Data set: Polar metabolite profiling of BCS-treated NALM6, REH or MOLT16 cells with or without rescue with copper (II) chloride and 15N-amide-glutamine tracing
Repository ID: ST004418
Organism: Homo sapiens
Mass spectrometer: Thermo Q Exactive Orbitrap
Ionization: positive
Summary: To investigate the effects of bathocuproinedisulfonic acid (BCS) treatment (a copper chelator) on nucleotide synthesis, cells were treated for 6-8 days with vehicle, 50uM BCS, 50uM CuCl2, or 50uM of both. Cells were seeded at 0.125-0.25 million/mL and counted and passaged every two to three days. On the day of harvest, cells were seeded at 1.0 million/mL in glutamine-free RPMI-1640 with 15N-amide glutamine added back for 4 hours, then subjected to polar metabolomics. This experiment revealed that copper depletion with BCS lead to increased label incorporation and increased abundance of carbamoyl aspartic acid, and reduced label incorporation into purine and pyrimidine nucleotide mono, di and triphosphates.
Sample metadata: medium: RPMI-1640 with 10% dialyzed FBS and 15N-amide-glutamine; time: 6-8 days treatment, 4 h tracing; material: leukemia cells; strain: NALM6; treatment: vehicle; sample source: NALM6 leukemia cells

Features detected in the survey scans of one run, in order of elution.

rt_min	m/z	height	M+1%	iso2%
12.22	613.122	7.3e4	-	-
12.24	524.970	6.6e5	26	13
12.24	547.973	5.5e5	-	-
12.24	97.029	2.0e5	-	-
12.24	97.027	1.8e5	-	-
12.24	525.953	1.5e5	-	-
12.24	566.977	1.4e5	-	-
12.24	564.945	1.3e5	-	-
12.24	445.977	8.9e4	-	-
12.24	423.032	6.6e4	-	-
12.24	528.926	6.6e4	-	-
12.24	627.896	6.1e4	-	-
12.24	988.511	5.8e4	-	-
12.27	523.972	2.2e5	-	-
12.27	570.949	9.1e4	-	-
12.27	565.996	8.7e4	-	-
12.27	987.960	7.3e4	-	-
12.27	605.919	7.3e4	-	-
12.27	214.180	6.1e4	-	-
12.27	301.065	6.1e4	-	-
12.27	127.039	6.0e4	-	-
12.29	384.076	4.0e5	17	-
12.29	297.055	3.5e5	-	-
12.29	310.007	2.4e5	-	-
12.29	176.995	1.5e5	-	-
12.29	699.964	1.4e5	39	-
12.29	401.102	8.9e4	-	-
12.29	243.026	8.8e4	-	-
12.29	847.936	8.2e4	-	-
12.29	406.005	8.1e4	-	-
12.29	289.979	7.6e4	-	-
12.29	331.006	7.4e4	-	-
12.29	274.040	7.0e4	-	-
12.29	721.948	5.9e4	-	-
12.29	188.129	5.3e4	-	-
12.29	530.925	5.3e4	-	-
12.32	417.969	3.4e5	-	-
12.32	256.030	2.8e5	-	-
12.32	389.031	1.4e5	-	-
12.32	618.194	1.0e5	-	-
12.32	416.985	7.2e4	-	-
12.32	315.066	5.9e4	-	-
12.32	98.984	5.7e4	-	-
12.34	292.981	1.6e5	-	-
12.34	245.040	7.4e4	-	-
12.34	825.966	5.9e4	-	-
12.34	303.045	5.6e4	-	-
12.34	304.078	5.3e4	-	-
12.37	341.002	4.6e5	7	-
12.37	264.071	2.2e5	-	-
12.37	439.938	1.8e5	-	-
12.37	236.998	1.2e5	-	-
12.37	356.081	9.4e4	-	-
12.37	314.963	8.7e4	-	-
12.37	396.075	7.3e4	-	-
12.37	298.057	6.0e4	-	-
12.39	363.066	2.8e5	-	-
12.39	362.984	2.5e5	-	-
12.39	286.053	1.0e5	-	-
12.39	400.968	7.4e4	-	-
12.39	230.990	5.8e4	-	-
12.42	384.966	1.2e5	-	-
12.42	606.084	8.7e4	-	-
12.42	440.961	6.0e4	-	-
12.42	362.082	5.9e4	-	-
12.42	261.992	5.5e4	-	-
12.42	155.048	5.3e4	-	-
12.44	609.076	1.9e5	20	-
12.44	988.309	5.8e4	-	-
12.52	618.445	6.3e4	-	-
12.54	509.955	1.1e5	-	-
12.57	506.958	4.4e5	-	-
12.57	505.959	4.1e5	-	-
12.57	529.938	1.5e5	30	-
12.57	618.320	1.3e5	-	-
12.57	618.069	1.2e5	-	-
12.57	528.940	7.4e4	-	-
12.57	114.045	7.3e4	-	-
12.57	547.989	6.6e4	-	-
12.57	524.984	6.4e4	-	-
12.57	527.942	5.5e4	-	-
12.59	548.986	8.3e4	-	-
12.59	342.041	8.0e4	-	-
12.59	546.989	7.2e4	-	-
12.62	508.958	2.4e5	-	-
12.62	249.023	9.8e4	-	-
12.62	382.077	6.7e4	-	-
12.62	335.071	6.1e4	-	-
12.62	640.042	5.9e4	-	-
12.62	383.091	5.4e4	-	-
12.64	271.005	1.3e5	-	-
12.64	266.050	1.2e5	-	-
12.64	405.043	6.8e4	-	-
12.64	286.979	6.4e4	-	-
12.64	529.083	6.3e4	-	-
12.64	399.091	5.7e4	-	-
12.64	292.988	5.4e4	-	-
12.67	307.089	3.1e5	12	-
12.67	383.021	2.9e5	-	-
12.67	248.039	2.3e5	-	-
12.67	400.087	2.2e5	-	-
12.67	344.047	2.0e5	-	-
12.67	378.065	1.5e5	-	-
12.67	617.819	1.2e5	-	-
12.67	302.242	9.1e4	-	-
12.67	370.075	6.0e4	-	-
12.69	263.086	4.7e5	11	-
12.69	189.160	4.6e5	9	-
12.69	361.039	3.5e5	-	-
12.69	329.070	2.6e5	-	-
12.69	340.026	7.8e4	-	-
12.72	230.027	5.0e5	8	-
12.72	706.364	1.2e5	-	-
12.72	823.593	8.4e4	-	-
12.72	706.508	8.1e4	-	-
12.74	239.139	2.3e5	-	-
12.74	706.078	1.2e5	-	-
12.74	206.055	1.1e5	-	-
12.74	705.935	1.0e5	-	-
12.74	827.920	9.7e4	-	-
12.77	706.222	1.3e5	-	-
12.77	304.022	1.1e5	-	-
12.77	362.036	7.6e4	-	-
12.77	706.650	7.5e4	-	-
12.77	232.042	7.3e4	-	-
12.77	988.110	6.9e4	-	-
12.77	176.140	5.7e4	-	-
12.77	270.147	5.4e4	-	-
12.79	424.101	4.7e5	18	-
12.79	284.990	1.7e5	-	-
12.79	234.077	1.6e5	-	-
12.79	402.086	1.6e5	-	-
12.79	617.944	1.3e5	-	-
12.79	828.087	1.1e5	100	-
12.79	345.049	9.7e4	-	-
12.79	483.972	8.3e4	-	-
12.82	407.042	1.8e5	-	-
12.82	464.940	1.4e5	-	-
12.82	463.071	1.2e5	-	-
12.82	259.938	1.1e5	-	-
12.82	320.000	9.8e4	-	-
12.82	823.760	6.2e4	-	-
12.82	994.303	6.1e4	-	-
12.84	480.098	3.2e5	19	-
12.84	333.092	2.5e5	-	-
12.84	185.129	9.8e4	-	-
12.84	397.087	8.9e4	40	-
12.87	369.248	3.0e5	21	-
12.87	485.053	1.8e5	21	-
12.87	407.984	7.7e4	-	-
12.87	343.025	7.2e4	-	-
12.87	70.065	5.6e4	-	-
12.87	255.008	5.3e4	-	-
12.90	115.087	2.7e5	-	-
12.90	993.303	8.7e4	-	-
12.90	453.954	6.1e4	-	-
12.92	406.058	1.3e5	-	-
12.92	321.044	1.0e5	-	-
12.92	828.588	9.2e4	-	-
12.97	511.093	8.0e4	-	-
13.02	621.690	7.8e4	-	-
13.02	451.049	7.4e4	-	-
13.02	178.936	5.3e4	-	-
13.05	162.962	2.7e5	-	-
13.05	446.094	2.3e5	16	-
13.05	473.031	7.5e4	-	-
13.05	433.038	7.4e4	-	-
13.05	445.097	5.5e4	-	-
13.07	621.315	1.6e5	-	-
13.07	184.944	1.3e5	-	-
13.07	180.972	1.2e5	-	-
13.07	536.007	6.4e4	-	-
13.10	253.103	3.2e5	11	-
13.10	988.820	5.7e4	-	-
13.15	339.054	1.0e5	-	-
13.15	988.644	8.7e4	-	-
13.17	243.157	1.3e5	28	-
13.17	599.065	7.9e4	-	-
13.20	564.934	5.4e4	-	-
13.22	548.957	5.4e5	29	21
13.22	380.081	5.3e5	14	-
13.22	345.043	3.6e5	16	-
13.22	401.010	3.4e5	15	-
13.22	545.966	2.9e5	29	44
13.22	589.984	2.9e5	31	18
13.22	566.967	2.3e5	21	-
13.22	563.975	1.2e5	-	-
13.22	317.049	1.0e5	-	-
13.22	988.524	8.5e4	-	-
13.22	562.992	7.5e4	-	-
13.22	607.995	7.5e4	-	-
13.22	386.071	7.2e4	-	-
13.22	406.005	7.2e4	-	-
13.22	327.033	6.9e4	-	-
13.22	567.945	6.5e4	-	-
13.22	588.950	5.7e4	-	-
13.22	171.029	5.4e4	-	-
13.22	421.108	5.4e4	-	-
13.22	358.075	5.3e4	-	-
13.25	586.993	1.5e5	31	36
